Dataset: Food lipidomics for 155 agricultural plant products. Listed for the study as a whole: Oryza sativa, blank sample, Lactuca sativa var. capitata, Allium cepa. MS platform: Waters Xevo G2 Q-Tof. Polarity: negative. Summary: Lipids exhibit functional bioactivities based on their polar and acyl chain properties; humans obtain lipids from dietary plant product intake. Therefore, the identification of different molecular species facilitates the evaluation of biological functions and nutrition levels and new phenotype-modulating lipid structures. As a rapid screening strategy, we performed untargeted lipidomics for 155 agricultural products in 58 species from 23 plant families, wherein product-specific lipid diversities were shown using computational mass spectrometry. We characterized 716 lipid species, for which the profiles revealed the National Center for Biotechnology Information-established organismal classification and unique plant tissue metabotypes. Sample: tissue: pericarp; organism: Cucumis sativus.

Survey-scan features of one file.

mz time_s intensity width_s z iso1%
692.4345 305 2.1e2 2 - -
802.5592 305 4.4e2 3 - -
219.8469 305 2.8e2 3 - -
960.4832 305 2.7e2 2 - -
967.5591 305 2.6e2 2 - -
691.4520 305 6.5e2 3 - -
956.5428 305 5.9e2 3 - -
893.6545 305 4.5e2 3 - -
940.5694 305 2.2e2 3 - -
962.5340 305 2.0e2 2 - -
972.5362 306 6.7e2 6 - -
694.4625 306 3.4e2 2 - -
987.5098 306 3.1e2 2 - -
1069.5070 306 2.0e2 2 - -
197.8063 306 6.4e2 4 - -
121.0410 306 4.2e2 1 - -
945.5135 306 3.2e2 4 - -
947.5115 306 2.9e2 2 - -
968.5383 306 2.6e2 3 - -
984.5313 306 2.1e2 3 - -
856.5945 306 6.1e2 4 - -
802.5776 306 4.3e2 2 - -
796.5845 306 2.1e2 3 - -
957.5313 306 2.0e2 1 - -
828.5889 306 3.3e2 4 - -
893.6718 306 2.0e2 2 - -
1068.5197 307 5.5e2 2 - -
989.5399 307 2.7e2 1 - -
824.5607 307 3.1e2 3 1 60
1006.5257 307 2.9e2 3 - -
137.0087 307 2.2e2 2 - -
671.4654 307 7.1e2 7 - -
672.4786 307 6.2e2 2 - -
1021.5184 307 5.0e2 1 - -
986.5077 307 6.0e2 2 - -
695.4650 307 6.0e2 4 - -
868.6642 307 3.6e2 1 - -
961.4963 307 3.0e2 3 - -
800.5507 308 4.4e2 3 - -
1008.5345 308 3.0e2 2 - -
130.0413 308 2.5e2 3 - -
159.9831 308 2.4e2 2 - -
691.4346 308 6.2e2 5 1 45
828.5782 308 3.1e2 4 - -
790.6396 308 3.0e2 3 - -
322.7210 308 2.9e2 3 - -
1013.5320 308 2.6e2 5 - -
819.5663 308 2.1e2 3 - -
1084.5216 308 3.9e2 4 - -
694.4487 308 3.4e2 2 - -
875.6445 308 2.9e2 4 - -
829.5952 308 2.6e2 1 - -
833.6108 308 2.6e2 2 - -
942.5368 308 2.2e2 3 - -
999.5262 308 4.8e2 6 1 33
987.5102 308 4.1e2 1 1 88
951.5091 308 4.0e2 2 - -
830.5931 308 3.8e2 3 - -
959.5000 309 4.3e2 4 1 61
956.5369 309 3.2e2 1 - -
858.6254 309 5.8e2 3 - -
144.8830 309 4.9e2 3 - -
723.5379 309 4.4e2 2 - -
814.5570 309 2.5e2 2 - -
672.4659 309 3.6e2 1 - -
981.5245 309 3.3e2 2 - -
1011.5595 309 3.1e2 2 - -
780.4704 309 2.6e2 2 - -
136.0491 309 2.6e2 1 - -
137.0083 309 3.4e2 2 - -
696.4696 309 3.3e2 2 - -
320.7221 309 2.5e2 3 - -
989.5138 309 2.0e2 2 - -
973.5023 309 2.0e2 4 - -
767.5675 310 4.9e2 2 1 50
123.0554 310 2.4e2 3 - -
691.4456 310 4.9e2 3 - -
134.8964 310 3.5e2 4 - -
219.8469 310 3.3e2 15 - -
124.0559 310 2.8e2 2 - -
142.8838 310 2.2e2 6 - -
695.4741 310 5.4e2 3 - -
844.6009 310 5.2e2 9 - -
858.6340 310 4.8e2 4 - -
849.6032 310 3.2e2 2 - -
832.6126 310 3.2e2 2 - -
800.5441 310 3.1e2 2 - -
199.8079 311 5.0e2 7 - -
951.5207 311 4.9e2 2 - -
877.6247 311 4.5e2 5 - -
101.9336 311 3.4e2 2 - -
983.5389 311 2.9e2 5 - -
116.9319 311 2.0e2 2 - -
814.5794 311 4.8e2 1 - -
803.6448 311 4.3e2 2 - -
322.7143 311 4.1e2 12 - -
652.5873 311 2.8e2 4 - -
857.6295 311 2.4e2 3 - -
972.7088 312 6.1e2 8 1 66
689.5744 312 3.2e2 4 - -
